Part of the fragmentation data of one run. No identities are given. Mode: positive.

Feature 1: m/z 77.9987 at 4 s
53.4082 2
56.9649 3
61.0108 30
62.0185 4
62.9897 3
63.9978 100

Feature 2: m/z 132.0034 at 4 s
72.9370 100
75.0259 4
78.9988 5
88.0040 6
90.9475 8
113.9635 73
114.9652 3
115.9638 12
117.9593 6
127.9790 4

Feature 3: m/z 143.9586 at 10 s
61.0074 6
62.9292 6
70.0125 14
84.9596 100
85.9453 6
103.9554 51
104.0085 19
108.9610 5
121.9660 16
122.0191 24

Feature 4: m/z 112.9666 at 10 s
67.0541 2
70.9415 3
71.9401 2
72.9370 100
79.0541 3

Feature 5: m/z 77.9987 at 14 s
54.3116 3
56.9649 7
61.0108 23
62.0186 5
63.0633 4
63.9979 100

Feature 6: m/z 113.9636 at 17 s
63.0629 2
63.0663 3
72.9371 100
73.9375 3
79.0541 7
96.0805 3
97.0645 3
113.9638 13

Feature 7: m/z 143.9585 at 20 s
62.9292 5
84.9596 100
85.9452 6
97.1010 5
103.9555 39
104.0086 10
108.9615 5
121.9660 12
122.0190 10
126.9721 7

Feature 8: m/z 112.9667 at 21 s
70.9417 2
71.9401 3
72.9370 100
79.0538 2
79.9964 2
96.0804 3

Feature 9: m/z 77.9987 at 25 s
53.4541 4
56.4235 4
56.9649 10
59.4597 3
61.0107 34
63.9979 100
65.6948 5

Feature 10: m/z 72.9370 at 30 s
52.1861 36
55.0543 96
71.0812 39
72.9370 100

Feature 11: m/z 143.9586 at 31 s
62.9292 6
84.9374 5
84.9595 100
85.9451 6
97.1009 5
103.9554 40
104.0085 12
121.9659 13
122.0191 9
126.9718 6

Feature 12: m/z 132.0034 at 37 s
72.9370 100
78.9988 6
79.9965 3
88.0041 9
89.0018 4
90.9476 7
113.9635 71
115.9639 20
117.9593 9
127.9789 3

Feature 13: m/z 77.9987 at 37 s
54.6062 6
56.9649 11
59.4150 5
61.0108 48
62.0185 6
62.8657 6
63.9979 100

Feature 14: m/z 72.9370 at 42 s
55.0544 100
61.6197 71
62.1417 64
69.1570 63
72.9370 73

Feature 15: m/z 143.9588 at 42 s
62.9292 6
70.0127 5
84.9596 100
85.9454 5
97.1010 6
103.9554 32
104.0086 11
121.9659 10
122.0190 10
126.9720 6

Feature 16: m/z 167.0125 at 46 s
73.0647 10
84.9596 100
85.9453 5
105.9629 7
108.9614 7
124.9563 4
125.9643 5
125.9861 4
126.9718 11
142.9672 5

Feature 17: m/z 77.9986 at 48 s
54.0899 4
54.9619 4
56.9648 23
61.0106 36
63.9978 100
71.9300 5
75.9437 4
76.3919 5

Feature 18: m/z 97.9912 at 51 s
56.9650 64
61.0074 2
68.9932 9
72.9371 100
77.9987 39
79.0540 3
81.0697 14
82.9964 8
87.0040 46
90.9476 36

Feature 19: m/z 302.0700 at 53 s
84.9596 80
186.9229 16
190.9153 13
198.8891 12
214.9174 89
215.0962 16
218.9098 67
219.8974 100
236.9208 16
237.9078 15

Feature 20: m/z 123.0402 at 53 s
56.9650 46
61.0075 100
68.9822 8
70.0126 98
70.9804 3
77.0203 7
79.0178 27
82.0137 14
86.0256 4
86.9927 7

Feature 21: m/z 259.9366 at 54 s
84.9596 46
129.0221 20
147.0329 20
173.0484 100
191.0587 60
199.9409 38
200.9371 64
217.9521 30
218.9483 46
219.0538 89

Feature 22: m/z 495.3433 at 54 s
174.9000 4
186.9219 13
198.9402 5
214.9172 100
216.0045 3
216.9508 7
218.9115 3
230.8894 7
232.9270 20
358.2469 3

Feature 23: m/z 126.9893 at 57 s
56.9650 8
68.9821 33
73.0122 3
82.0136 44
84.9596 100
85.9629 3
86.9926 9
96.0331 4
100.0241 5
110.0086 35

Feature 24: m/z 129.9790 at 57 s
56.9650 23
69.9828 32
70.9797 79
71.9518 71
83.0141 35
84.0112 100
84.9595 95
88.9523 65
111.0093 33
112.0061 85

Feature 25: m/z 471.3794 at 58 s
84.9595 5
158.9269 8
186.9227 11
198.9401 6
214.9172 100
216.9506 4
230.8899 5
232.9275 20
316.1982 2
344.8745 11

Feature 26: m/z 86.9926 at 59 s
56.9650 100
61.0074 16
70.0125 16
70.9804 6
79.0177 4

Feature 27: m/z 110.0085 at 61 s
56.9650 98
61.0074 87
68.9820 3
70.0125 100
70.9802 3
77.0202 3
79.0177 44
82.0136 3

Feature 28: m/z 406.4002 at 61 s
84.9595 6
158.9276 7
186.9229 12
198.9400 4
214.9173 100
216.9185 4
216.9509 3
230.8901 4
232.9280 18
344.8739 7

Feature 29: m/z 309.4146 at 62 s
84.9594 20
158.9279 10
186.9230 23
198.9406 16
214.9172 100
216.9509 12
232.9283 17
235.0089 4
244.9132 3
244.9623 5

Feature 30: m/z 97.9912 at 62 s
56.9650 100
61.0074 5
70.0125 5
70.9802 3
72.9369 3
79.0176 3
82.0286 45

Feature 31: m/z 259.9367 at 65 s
84.9596 50
173.0484 46
190.9449 10
191.0589 32
198.9404 12
199.9411 57
200.9371 100
217.9518 43
218.9485 76
219.0537 40

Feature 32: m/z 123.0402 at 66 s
56.9650 43
61.0074 100
68.9821 13
70.0125 96
70.9804 3
77.0203 8
79.0177 26
82.0137 12
86.0255 5
86.9926 13

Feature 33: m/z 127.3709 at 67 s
56.9651 4
66.0189 4
68.9822 72
82.0137 100
84.9595 6
85.9630 3
86.9927 24
96.0331 3
100.0241 13
110.0086 80

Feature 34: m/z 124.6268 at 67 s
56.9651 43
60.9579 48
61.0074 54
63.0039 71
70.0126 63
70.9797 54
72.0090 100
84.9597 65
88.9525 66
88.9902 43

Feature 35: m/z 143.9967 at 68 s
58.0653 15
59.0731 3
84.9596 100
85.0282 3

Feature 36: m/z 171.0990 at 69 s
71.9518 4
84.0113 4
84.9596 100
88.9525 32
111.0094 8
112.0062 24
125.9861 6
130.0169 6
130.9664 7
171.0991 21

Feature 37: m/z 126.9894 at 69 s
56.9650 7
68.9821 28
82.0136 44
84.9596 100
85.9628 2
86.9926 15
96.0334 2
100.0242 8
110.0086 35

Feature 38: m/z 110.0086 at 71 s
56.9650 82
61.0074 77
70.0125 100
70.9805 4
72.9369 5
77.0205 4
77.9987 5
79.0178 37
86.0254 4
88.0042 3

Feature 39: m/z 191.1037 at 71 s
59.0493 20
82.0138 12
84.9596 94
105.9628 25
110.0086 100
125.9860 14
128.0190 26
132.9026 5
145.0172 5
149.9525 10

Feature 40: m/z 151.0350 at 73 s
68.9821 23
82.0137 47
86.9926 15
100.0241 9
110.0085 100
111.0096 12
111.0200 8
114.9875 11
120.0254 12
128.0190 24

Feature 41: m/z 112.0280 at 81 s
56.9650 27
56.9993 13
66.0044 51
67.0542 6
75.0096 100
81.0095 3
82.0173 3
84.0148 47
91.0226 5
93.0203 3

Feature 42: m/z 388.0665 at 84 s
104.1068 5
131.9504 4
146.9717 5
169.9660 9
173.9612 6
184.0637 10
199.9769 7
205.0680 36
206.0455 100
206.0702 4

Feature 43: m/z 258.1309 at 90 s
104.1069 34
124.0395 2
131.0017 3
155.0678 28
171.0626 100
176.0370 6
184.0639 24
191.0223 6
239.0704 3
258.1315 20

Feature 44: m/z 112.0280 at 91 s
56.9650 26
56.9994 10
66.0045 58
67.0543 10
70.0125 4
75.0097 100
82.0176 9
84.0149 47
91.0229 7
95.0489 4

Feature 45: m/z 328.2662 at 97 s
75.0260 76
98.9840 100
104.1070 7
117.0727 8
145.9659 6
183.9819 7
191.0221 6
232.0033 8
268.0204 12
286.2191 6

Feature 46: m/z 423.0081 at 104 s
84.9595 10
98.9752 43
124.9908 100
143.0015 32
168.9805 26
186.9912 64
205.0020 41
215.0159 46
231.0839 22
248.9909 19

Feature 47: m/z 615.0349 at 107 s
98.9752 51
124.9908 67
127.0068 8
143.0014 29
168.9802 37
186.9912 100
205.0018 37
211.0277 27
230.9809 81
248.9912 71

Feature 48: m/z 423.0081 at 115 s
56.9648 8
84.9595 12
98.9752 53
124.9909 100
143.0013 51
168.9813 44
186.9913 72
205.0021 47
230.9809 35
248.9915 26

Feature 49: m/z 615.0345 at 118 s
84.9590 7
98.9751 55
124.9911 64
143.0016 27
168.9804 39
186.9912 100
205.0018 40
211.0275 13
230.9804 74
248.9916 48

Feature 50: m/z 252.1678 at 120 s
59.0493 14
61.0397 10
120.0569 100
121.0601 10
144.0069 9
147.9917 11
149.0230 52
152.0470 9
156.9967 41
179.9997 28

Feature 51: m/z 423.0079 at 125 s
84.9595 12
98.9754 51
124.9909 100
143.0011 40
168.9811 32
186.9918 56
205.0015 45
230.9810 19
248.9917 17
342.3939 6

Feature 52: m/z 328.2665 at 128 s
72.9369 5
75.0260 79
93.0365 5
98.9840 100
113.9636 19
132.9581 8
181.9906 19
197.9622 5
286.2209 5
287.9574 5

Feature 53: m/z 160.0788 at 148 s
56.9426 9
72.9371 15
75.0261 16
92.0526 12
97.9687 28
113.9637 100
118.0318 21
133.0647 13
136.0427 4
141.9586 12

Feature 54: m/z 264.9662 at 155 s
72.0806 52
106.8770 9
108.9407 8
115.0279 7
120.0662 9
177.0909 100
219.1483 33
252.8921 11

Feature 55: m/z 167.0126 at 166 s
59.0493 5
73.0648 16
84.9596 100
105.9630 13
111.0205 7
124.9562 5
126.9717 7
142.9670 5
149.0233 9
149.0447 5

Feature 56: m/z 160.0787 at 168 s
56.9424 8
72.9370 15
75.0260 12
92.0524 11
97.9686 26
113.9635 100
118.0316 20
127.9792 6
133.0646 11
141.9583 12

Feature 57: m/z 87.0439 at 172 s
56.9650 100
61.0074 6
68.8897 3
69.0334 2
70.0124 9
70.0650 46
70.9803 4
72.9369 11
79.0173 3
87.0440 75

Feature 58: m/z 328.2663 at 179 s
75.0261 74
79.9643 3
98.9842 100
117.0728 5
153.0698 3
158.8546 3
246.8635 6
270.0221 4
271.3070 3
286.2208 4

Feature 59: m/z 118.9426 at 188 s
56.9649 4
70.0123 7
72.9371 4
75.0258 9
76.0256 4
77.0227 4
78.9986 7
88.0039 4
91.0541 100
115.9639 17

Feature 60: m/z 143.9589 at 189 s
55.0543 5
83.0854 4
84.9595 100
85.9451 3
97.1010 7
103.9554 14
104.0084 11
121.9659 5
122.0190 10
126.9718 5

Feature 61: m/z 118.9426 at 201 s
56.9648 4
58.0652 4
70.0125 4
72.9370 4
75.0258 9
88.0041 9
91.0541 100
92.0573 3
102.0126 3
115.9642 16

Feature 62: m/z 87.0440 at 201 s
56.9650 100
61.0073 15
64.0532 3
69.0334 4
70.0123 10
70.0651 43
70.9803 5
72.9370 3
79.0176 4
87.0440 77

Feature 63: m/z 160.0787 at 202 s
56.9425 8
72.9371 13
75.0260 11
92.0525 9
97.9687 27
113.9636 100
118.0317 16
127.9789 5
133.0647 11
141.9586 11

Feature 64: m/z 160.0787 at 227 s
56.9424 8
72.9370 14
75.0260 13
92.0525 10
97.9687 27
113.9636 100
118.0317 19
127.9792 5
133.0647 12
141.9585 12

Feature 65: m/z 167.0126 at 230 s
59.0492 4
73.0647 14
84.9595 100
105.9628 12
111.0204 6
124.9561 5
126.9716 8
142.9664 5
149.0234 7
149.0447 6

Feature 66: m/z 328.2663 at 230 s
56.9516 2
64.0727 3
75.0260 76
93.0365 6
98.9841 100
117.0730 6
132.9305 3
286.2213 12
304.2296 4

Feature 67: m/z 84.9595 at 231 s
55.0027 13
56.9650 100
67.0163 16
67.0542 34
84.9595 78

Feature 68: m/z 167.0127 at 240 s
73.0648 11
84.9596 100
105.9628 11
108.9613 5
111.0203 8
124.9563 5
126.9719 7
142.9666 7
149.0238 7
149.0446 6

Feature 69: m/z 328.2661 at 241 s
54.9612 2
64.0972 3
75.0260 73
93.0366 6
98.9840 100
117.0727 5
137.0233 13
178.8735 3
216.1204 3
286.2204 5

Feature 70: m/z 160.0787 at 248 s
56.9425 8
72.9371 14
75.0260 14
92.0525 12
97.9687 25
113.9636 100
118.0318 21
127.9792 5
133.0646 10
141.9586 12

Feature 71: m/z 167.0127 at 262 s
59.0493 5
73.0648 14
84.9596 100
105.9629 11
108.9615 5
111.0204 6
126.9720 7
142.9666 6
149.0234 7
149.0446 6

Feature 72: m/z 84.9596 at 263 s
56.9651 100
67.0166 20
67.0541 41
84.9599 70

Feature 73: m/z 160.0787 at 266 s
56.9425 7
72.9371 16
75.0260 14
92.0525 12
97.9687 21
113.9636 100
118.0318 21
127.9793 5
133.0647 11
141.9585 10

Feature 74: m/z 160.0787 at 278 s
56.9425 9
72.9370 16
75.0260 16
92.0525 14
97.9687 23
113.9635 100
118.0317 26
127.9793 5
133.0647 10
141.9585 11

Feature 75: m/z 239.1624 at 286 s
57.0697 4
59.0493 24
91.0541 5
103.0749 5
105.0333 100
119.0856 5
163.0753 65
164.0778 6
205.7690 4
222.0391 4

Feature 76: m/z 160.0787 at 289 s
56.9424 8
72.9371 15
75.0260 12
92.0525 10
97.9687 24
113.9636 100
118.0317 21
127.9791 6
133.0646 9
141.9585 12

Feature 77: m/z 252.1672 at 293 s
59.0493 7
105.0334 7
113.9638 6
120.0569 100
121.0599 12
130.9665 8
149.0232 62
150.0270 14
152.0469 12
194.9404 9

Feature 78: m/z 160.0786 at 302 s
56.9424 8
72.9371 15
75.0260 16
92.0526 12
97.9687 25
113.9636 100
118.0318 26
127.9793 6
133.0647 13
141.9586 11

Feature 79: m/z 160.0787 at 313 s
56.9424 8
72.9370 14
75.0260 15
92.0525 13
97.9687 22
113.9635 100
118.0317 23
127.9790 5
133.0645 11
141.9585 12

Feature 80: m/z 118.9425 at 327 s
56.9424 4
56.9651 4
58.0653 5
75.0261 12
76.0256 4
77.0228 4
91.0542 100
92.0577 4
102.0131 10
115.9644 13

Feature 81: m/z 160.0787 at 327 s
56.9425 8
72.9371 16
75.0260 17
92.0525 12
97.9687 25
113.9636 100
118.0317 21
127.9791 6
133.0647 11
141.9586 13

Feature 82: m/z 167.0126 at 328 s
73.0647 13
84.9595 100
105.9628 12
111.0205 7
124.9562 6
125.9861 6
126.9718 5
142.9665 6
149.0234 9
149.0447 5

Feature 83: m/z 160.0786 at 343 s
56.9425 6
72.9370 15
75.0260 16
92.0525 13
97.9686 25
113.9635 100
118.0316 25
127.9791 6
133.0646 11
141.9583 14

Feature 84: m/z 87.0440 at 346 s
56.9650 100
61.0074 11
69.0335 3
70.0125 9
70.0651 48
70.9803 4
72.9370 3
76.8798 2
87.0440 70

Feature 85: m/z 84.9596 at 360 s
56.9648 100
57.0337 19
67.0165 27
67.0542 26
84.9595 93

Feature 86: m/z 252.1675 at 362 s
101.0599 7
105.0332 8
113.9638 7
116.0466 6
120.0567 100
121.0602 10
149.0231 88
150.0263 11
163.0755 23
194.9418 12

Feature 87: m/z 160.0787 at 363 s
56.9424 9
72.9370 15
75.0260 19
92.0524 17
97.9686 25
113.9635 100
118.0316 31
127.9790 6
133.0646 14
141.9583 10

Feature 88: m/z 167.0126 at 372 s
73.0647 14
84.9596 100
105.9629 11
107.0853 4
111.0205 7
124.9563 4
126.9719 7
142.9667 7
149.0233 7
149.0441 5

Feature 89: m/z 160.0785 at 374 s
56.9424 8
72.9371 15
75.0260 21
92.0525 17
97.9686 24
113.9636 100
118.0318 34
133.0647 14
136.0422 6
141.9586 12

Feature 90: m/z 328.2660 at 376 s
75.0260 67
93.0364 4
95.9820 4
98.9840 100
117.0735 6
118.1265 3
128.9511 4
286.2185 6
304.2331 4

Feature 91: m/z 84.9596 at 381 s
56.9650 100
64.0943 15
67.0167 24
67.0542 28
84.9597 82

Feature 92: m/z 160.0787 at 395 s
56.9425 8
72.9371 17
75.0260 26
92.0525 19
97.9687 25
113.9636 100
118.0317 36
133.0645 12
136.0422 7
141.9585 10

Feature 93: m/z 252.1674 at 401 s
59.0492 12
105.0335 8
120.0568 100
121.0602 15
149.0232 81
150.0265 9
163.0746 14
164.0782 7
176.9314 7
194.9410 15

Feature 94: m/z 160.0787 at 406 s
56.9424 8
72.9370 16
75.0260 31
92.0524 26
97.9686 29
113.9635 100
118.0316 51
133.0647 13
136.0425 8
141.9585 11

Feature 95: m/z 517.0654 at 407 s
107.9706 7
239.0875 9
265.0689 5
265.9867 12
272.0051 5
316.0029 11
324.1797 6
343.9963 100
385.9568 6
419.0672 6

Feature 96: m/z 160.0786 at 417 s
56.9424 7
72.9370 16
75.0260 38
92.0525 27
97.9687 25
113.9635 100
118.0317 52
133.0644 13
136.0422 8
141.9584 11

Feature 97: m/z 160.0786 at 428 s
72.9370 16
74.0420 9
75.0260 41
92.0525 32
97.9686 26
113.9635 100
118.0316 63
133.0646 14
136.0423 9
141.9584 13

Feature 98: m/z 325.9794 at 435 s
98.9841 62
156.1920 4
262.0033 18
264.1269 4
269.9456 21
280.0120 100
280.9892 5
287.9556 5
298.0227 18
308.0067 23

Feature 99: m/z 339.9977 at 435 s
73.9675 6
141.8164 8
224.7996 7
260.7991 7
263.9578 100
278.9831 30
307.9468 79

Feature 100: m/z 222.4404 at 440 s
98.9612 5
149.0232 100
161.0043 9
170.0095 21
171.0071 4
177.0545 16
179.0146 3
208.0236 8

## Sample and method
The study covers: Aspergillaceae sp., Meruliaceae sp.
Mass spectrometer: Q Exactive Plus
Sample: extract: ethanol swab extract; method: reverse phase LC-MS/MS, Q Exactive Plus; material: surface swab of wetted wood coupon (microbial growth)
Dataset: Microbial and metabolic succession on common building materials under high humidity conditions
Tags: metabolomics, built environment, wood
Repository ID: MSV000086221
